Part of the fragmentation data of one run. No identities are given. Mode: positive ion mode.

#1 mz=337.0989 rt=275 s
105.031 | 138
137.093 | 51
157.098 | 58
160.990 | 98
178.998 | 111
182.970 | 75
191.013 | 91
197.004 | 86
204.962 | 87
209.021 | 76
212.978 | 78
245.068 | 65
253.011 | 175
263.078 | 75
335.181 | 109
335.211 | 66
337.100 | 999

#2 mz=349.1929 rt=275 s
97.097 | 14
105.031 | 20
109.062 | 17
145.099 | 19
149.094 | 16
160.056 | 13
181.053 | 14
195.026 | 15
199.057 | 13
209.041 | 23
213.041 | 30
227.054 | 29
231.049 | 29
245.064 | 27
249.056 | 13
263.080 | 13
275.157 | 13
283.082 | 19
295.083 | 20
347.142 | 57
347.176 | 47
349.193 | 999

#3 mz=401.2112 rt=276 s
79.052 | 127
83.083 | 228
97.098 | 539
101.053 | 86
107.082 | 137
125.093 | 999
135.080 | 131
143.102 | 101
153.088 | 103
160.988 | 293
171.098 | 433
178.996 | 296
189.107 | 100
193.122 | 92
197.006 | 122
217.138 | 614
227.125 | 398
245.132 | 486
295.080 | 88
399.104 | 109

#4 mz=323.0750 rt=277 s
105.032 | 50
112.989 | 31
160.987 | 999
161.991 | 59
165.989 | 46
178.998 | 933
180.001 | 92
197.008 | 538
198.013 | 45
215.020 | 256
277.070 | 50
295.080 | 92
313.092 | 30

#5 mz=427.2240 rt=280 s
105.032 | 32
125.095 | 34
160.976 | 23
209.114 | 26
225.077 | 23
261.103 | 67
301.089 | 31
309.082 | 32
369.191 | 36
425.118 | 48
425.238 | 110
427.223 | 999

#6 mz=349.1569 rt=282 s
101.054 | 34
105.031 | 68
119.084 | 45
137.021 | 159
149.055 | 72
181.047 | 125
191.030 | 34
233.074 | 110
249.107 | 29
267.116 | 37
334.188 | 30
347.140 | 120
347.178 | 91
349.157 | 999

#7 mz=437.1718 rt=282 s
97.062 | 38
117.067 | 101
131.083 | 85
133.100 | 72
163.107 | 39
175.109 | 154
178.999 | 40
193.118 | 44
235.128 | 44
257.110 | 61
291.188 | 48
317.130 | 111
375.207 | 42
377.150 | 335
377.222 | 43
378.154 | 80
417.254 | 110
418.264 | 37
434.215 | 39
435.231 | 433
435.264 | 999
437.171 | 341

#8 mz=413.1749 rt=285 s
79.054 | 34
81.066 | 48
83.082 | 50
89.057 | 43
97.099 | 223
105.032 | 109
107.084 | 105
113.056 | 34
117.067 | 63
125.093 | 486
133.098 | 69
135.076 | 67
149.056 | 999
150.060 | 108
151.109 | 41
153.089 | 38
171.098 | 291
175.109 | 97
189.108 | 112
227.123 | 100
233.073 | 41
235.130 | 96

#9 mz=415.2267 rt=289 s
83.083 | 112
97.099 | 608
107.083 | 235
109.061 | 66
117.068 | 76
123.076 | 86
125.093 | 999
126.095 | 75
143.103 | 71
153.086 | 71
171.098 | 497
172.100 | 73
189.109 | 168
227.122 | 563
228.130 | 79
235.130 | 123
245.072 | 65
259.092 | 68
261.105 | 429
301.094 | 94
371.239 | 98
415.224 | 231

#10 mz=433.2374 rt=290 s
83.083 | 69
97.098 | 352
107.083 | 130
111.078 | 33
125.093 | 633
126.095 | 49
135.078 | 92
153.088 | 93
157.081 | 44
171.098 | 711
172.102 | 62
189.109 | 252
227.124 | 999
228.126 | 170
245.134 | 522
246.140 | 87
277.100 | 43
377.145 | 46
397.216 | 95
415.226 | 190
416.229 | 35
431.237 | 53

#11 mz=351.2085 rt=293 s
211.090 | 32
229.071 | 46
285.098 | 40
349.194 | 140
351.209 | 999

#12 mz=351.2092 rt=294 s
105.029 | 34
149.056 | 32
149.094 | 59
211.061 | 43
349.190 | 263
351.208 | 999

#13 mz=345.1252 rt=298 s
79.052 | 43
105.030 | 230
119.082 | 50
135.041 | 441
149.056 | 524
150.060 | 65
163.073 | 126
164.075 | 39
179.066 | 602
180.071 | 67
195.076 | 81
211.061 | 29
345.126 | 999

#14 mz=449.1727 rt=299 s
97.098 | 14
125.093 | 16
139.109 | 29
171.100 | 19
185.114 | 15
189.105 | 9
193.115 | 32
203.123 | 11
227.126 | 29
229.061 | 9
233.072 | 14
241.138 | 18
245.134 | 33
259.145 | 17
263.119 | 10
276.192 | 12
327.138 | 13
333.089 | 107
334.095 | 10
447.230 | 24
447.267 | 46
449.171 | 999

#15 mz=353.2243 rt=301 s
95.084 | 45
139.073 | 41
149.053 | 76
173.127 | 43
184.069 | 41
197.009 | 75
209.116 | 56
351.209 | 999
353.221 | 276

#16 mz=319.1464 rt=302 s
151.065 | 23
160.988 | 25
197.111 | 268
215.015 | 20
319.147 | 999

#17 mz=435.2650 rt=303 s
121.098 | 18
125.093 | 14
160.987 | 16
163.110 | 16
178.996 | 16
193.081 | 13
277.172 | 14
317.173 | 23
319.190 | 19
333.195 | 17
377.223 | 19
417.253 | 25
419.272 | 16
432.248 | 22
433.250 | 264
435.266 | 999

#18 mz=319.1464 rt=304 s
105.031 | 28
160.989 | 26
178.996 | 25
197.111 | 257
198.116 | 24
201.076 | 26
202.082 | 26
319.146 | 999

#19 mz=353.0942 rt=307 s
105.032 | 35
119.085 | 27
131.081 | 27
149.055 | 33
160.987 | 32
197.010 | 28
221.083 | 24
351.207 | 160
353.094 | 999

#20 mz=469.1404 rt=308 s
105.031 | 45
131.082 | 23
149.056 | 49
209.117 | 24
233.075 | 68
234.991 | 24
261.102 | 169
263.122 | 24
277.060 | 26
381.086 | 24
401.153 | 88
467.187 | 29
467.248 | 30
467.285 | 37
469.142 | 999

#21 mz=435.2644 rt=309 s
119.083 | 19
133.100 | 13
149.056 | 33
160.989 | 15
193.118 | 14
209.079 | 12
319.183 | 28
333.199 | 14
335.177 | 38
375.207 | 12
417.247 | 19
432.266 | 18
433.172 | 19
433.250 | 176
435.266 | 999

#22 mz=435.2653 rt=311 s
109.101 | 15
111.076 | 19
133.098 | 17
149.056 | 32
233.069 | 15
249.141 | 17
292.149 | 18
319.183 | 16
321.165 | 19
335.173 | 21
336.178 | 15
417.252 | 19
432.250 | 22
433.175 | 29
433.248 | 196
433.287 | 70
435.265 | 999

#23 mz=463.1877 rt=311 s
149.055 | 77
193.078 | 57
233.069 | 72
245.073 | 87
250.142 | 46
263.157 | 55
287.074 | 61
347.103 | 52
353.095 | 99
419.269 | 47
443.229 | 47
461.245 | 205
463.189 | 999

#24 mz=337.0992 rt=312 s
131.046 | 67
149.055 | 71
160.990 | 37
171.080 | 37
178.999 | 59
317.205 | 104
335.177 | 593
335.215 | 999
337.099 | 278

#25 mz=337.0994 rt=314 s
99.080 | 44
131.081 | 52
149.092 | 42
165.018 | 39
178.997 | 81
335.178 | 999
335.209 | 350
337.100 | 284

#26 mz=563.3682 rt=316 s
261.106 | 13
323.178 | 9
385.311 | 6
445.246 | 6
560.332 | 6
561.259 | 7
561.334 | 56
563.369 | 999

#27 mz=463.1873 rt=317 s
149.057 | 7
233.074 | 33
234.080 | 9
271.110 | 14
347.105 | 200
348.107 | 38
349.111 | 8
461.198 | 8
461.248 | 20
461.282 | 17
463.187 | 999

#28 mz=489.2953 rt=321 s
95.081 | 12
237.077 | 12
261.108 | 25
291.152 | 13
335.167 | 11
347.178 | 14
371.184 | 25
429.267 | 11
469.296 | 11
487.177 | 13
487.223 | 35
487.284 | 29
489.297 | 999

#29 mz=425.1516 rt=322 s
105.067 | 44
135.114 | 64
154.001 | 55
183.029 | 66
219.048 | 117
269.133 | 51
303.101 | 55
423.190 | 47
423.233 | 74
425.153 | 999

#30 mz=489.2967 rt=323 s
201.041 | 38
247.042 | 26
261.106 | 22
269.133 | 43
279.149 | 34
331.151 | 28
429.283 | 22
487.225 | 45
487.307 | 80
489.298 | 999

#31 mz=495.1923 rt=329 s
91.053 | 65
107.084 | 96
125.094 | 95
147.080 | 59
149.056 | 307
157.080 | 95
204.104 | 62
233.074 | 999
234.081 | 108
253.083 | 60
305.102 | 73
375.137 | 131
381.090 | 690
382.092 | 70
493.223 | 83
493.272 | 157
493.305 | 200
495.194 | 156

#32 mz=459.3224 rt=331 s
137.130 | 36
177.087 | 34
211.100 | 44
233.076 | 48
243.085 | 37
245.136 | 35
275.161 | 38
289.138 | 34
457.213 | 38
457.248 | 117
457.315 | 87
459.324 | 999

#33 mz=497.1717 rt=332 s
105.031 | 19
129.048 | 109
135.075 | 16
149.057 | 14
165.088 | 14
165.123 | 16
233.074 | 47
261.105 | 86
277.062 | 143
317.206 | 15
375.139 | 25
495.191 | 16
495.326 | 33
497.171 | 999

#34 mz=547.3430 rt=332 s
97.098 | 145
125.093 | 379
143.102 | 106
171.098 | 409
172.105 | 77
189.107 | 143
193.113 | 80
217.141 | 117
227.122 | 214
245.133 | 114
261.103 | 135
307.089 | 999
308.087 | 156
333.197 | 70
337.097 | 186
359.238 | 99
363.211 | 81
369.224 | 165
370.220 | 67
387.231 | 364
529.333 | 81
545.343 | 444

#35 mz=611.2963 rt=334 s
109.098 | 25
121.060 | 29
125.094 | 23
157.082 | 29
159.113 | 25
211.093 | 78
213.107 | 28
225.104 | 36
227.124 | 54
233.069 | 28
301.091 | 32
337.104 | 27
401.186 | 23
401.222 | 36
423.193 | 243
424.196 | 65
437.208 | 74
451.222 | 28
549.219 | 25
608.365 | 26
609.321 | 100
611.295 | 999

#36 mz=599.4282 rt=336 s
97.098 | 116
117.089 | 155
123.078 | 189
125.093 | 285
153.089 | 153
169.085 | 81
171.097 | 521
189.109 | 149
227.123 | 999
228.126 | 143
245.134 | 92
261.106 | 264
283.153 | 84
389.157 | 92
395.201 | 120
397.217 | 289
413.213 | 524
415.218 | 92
583.304 | 287
584.313 | 81
596.339 | 171
597.342 | 229

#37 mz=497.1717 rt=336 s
233.075 | 349
234.078 | 44
305.094 | 12
381.089 | 291
382.092 | 66
497.171 | 999

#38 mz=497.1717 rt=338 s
129.049 | 70
233.074 | 317
234.079 | 39
235.078 | 10
261.105 | 11
277.064 | 184
278.067 | 23
305.095 | 12
375.139 | 11
381.088 | 236
382.092 | 65
497.171 | 999

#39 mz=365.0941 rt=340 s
105.029 | 63
109.061 | 39
363.207 | 67
365.093 | 999

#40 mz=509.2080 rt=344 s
133.098 | 36
261.024 | 25
261.103 | 115
349.190 | 27
439.197 | 28
485.285 | 24
488.304 | 26
491.266 | 24
506.342 | 58
507.290 | 90
509.207 | 999

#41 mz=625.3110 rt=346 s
477.981 | 51
539.999 | 121
558.008 | 37
622.021 | 999
623.024 | 253
625.309 | 37

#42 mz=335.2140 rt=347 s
211.059 | 78
215.017 | 55
294.235 | 65
333.193 | 131
335.213 | 999

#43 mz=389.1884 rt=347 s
132.062 | 35
149.023 | 84
163.073 | 57
225.077 | 31
233.074 | 426
234.077 | 29
369.194 | 30
389.187 | 999

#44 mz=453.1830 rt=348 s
281.048 | 49
450.246 | 45
451.257 | 78
453.184 | 999

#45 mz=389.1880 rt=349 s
122.016 | 48
136.918 | 999
138.916 | 82
140.914 | 41
154.929 | 545
156.929 | 56
172.940 | 348
190.949 | 136
225.147 | 49
233.077 | 31
261.172 | 34
272.825 | 36
305.104 | 315
306.107 | 37
323.115 | 189
341.125 | 287
342.135 | 31
345.170 | 54
359.136 | 65
389.188 | 337

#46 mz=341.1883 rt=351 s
105.030 | 142
105.067 | 37
149.056 | 44
163.072 | 99
269.132 | 133
270.132 | 36
285.125 | 229
341.188 | 999

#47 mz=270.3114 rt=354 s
85.096 | 27
102.124 | 60
158.186 | 67
168.078 | 24
186.218 | 677
187.221 | 51
270.311 | 999

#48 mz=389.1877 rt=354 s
136.919 | 999
138.913 | 59
154.928 | 360
156.923 | 33
172.938 | 261
190.946 | 87
192.876 | 75
228.892 | 31
305.101 | 95
307.105 | 41
311.123 | 34
323.113 | 117
325.118 | 37
341.125 | 118
342.128 | 37
359.127 | 36
387.173 | 35
387.211 | 51
387.256 | 51
389.187 | 930

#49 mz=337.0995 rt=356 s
77.037 | 10
105.031 | 199
106.034 | 36
149.056 | 89
150.060 | 33
151.065 | 6
160.988 | 67
161.991 | 16
164.981 | 7
178.998 | 60
180.001 | 13
197.009 | 38
198.012 | 7
211.033 | 7
215.018 | 17
216.019 | 9
249.038 | 10
337.099 | 999

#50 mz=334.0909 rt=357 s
105.031 | 696
106.034 | 52
149.056 | 999
150.060 | 88
160.988 | 308
178.998 | 245
197.009 | 184
215.019 | 88
249.039 | 41
267.049 | 48

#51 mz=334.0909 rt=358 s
105.031 | 673
106.034 | 52
149.056 | 999
150.060 | 103
160.988 | 289
178.998 | 242
197.009 | 176
215.018 | 79
249.038 | 42
267.049 | 40

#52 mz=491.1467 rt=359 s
105.031 | 588
106.034 | 47
149.056 | 881
150.060 | 87
160.988 | 155
178.998 | 128
197.008 | 87
215.019 | 44
249.039 | 102
267.050 | 96
273.073 | 39
285.060 | 45
327.049 | 32
334.091 | 999
335.093 | 104
345.059 | 36
371.075 | 233
372.078 | 47
389.085 | 67
475.100 | 544
476.104 | 147
477.105 | 31

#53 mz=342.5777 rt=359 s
77.036 | 41
81.032 | 43
105.031 | 999
106.034 | 80
149.056 | 639
150.059 | 54
176.995 | 57
182.969 | 63
194.969 | 97
196.951 | 41
204.966 | 78
212.981 | 129
220.985 | 108
238.995 | 125
265.011 | 129
283.022 | 102

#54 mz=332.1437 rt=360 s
105.031 | 733
106.034 | 52
149.056 | 999
150.060 | 88
160.988 | 403
178.998 | 323
197.008 | 230
215.019 | 105
249.039 | 39
267.048 | 60

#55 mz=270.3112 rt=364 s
102.125 | 31
184.203 | 23
186.218 | 289
187.223 | 35
270.311 | 999

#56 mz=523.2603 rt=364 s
105.031 | 148
106.046 | 92
134.980 | 53
149.056 | 999
150.061 | 110
162.977 | 135
180.985 | 268
188.990 | 72
198.997 | 69
216.985 | 157
219.007 | 60
234.996 | 330
237.046 | 69
244.981 | 212
251.067 | 135
261.103 | 82
262.990 | 919
263.999 | 59
305.094 | 112
319.053 | 83
409.123 | 92
521.298 | 112

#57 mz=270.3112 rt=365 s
102.125 | 29
105.030 | 39
149.056 | 26
184.202 | 22
186.218 | 282
187.221 | 32
270.311 | 999

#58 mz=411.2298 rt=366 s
99.043 | 48
133.063 | 299
149.059 | 145
209.113 | 52
215.018 | 56
252.180 | 48
409.225 | 47
411.229 | 999

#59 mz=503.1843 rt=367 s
105.031 | 129
149.056 | 999
150.060 | 103
193.082 | 41

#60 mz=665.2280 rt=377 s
337.099 | 547
338.103 | 117
351.115 | 999
352.118 | 188

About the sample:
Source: Homo sapiens
Mass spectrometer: maXis
Treatment: after probiotic supplement
Material: rectal swab
Clinical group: pregnant
Method: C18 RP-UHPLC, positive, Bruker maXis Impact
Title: Seed - Probiotic Supplement During Pregnancy
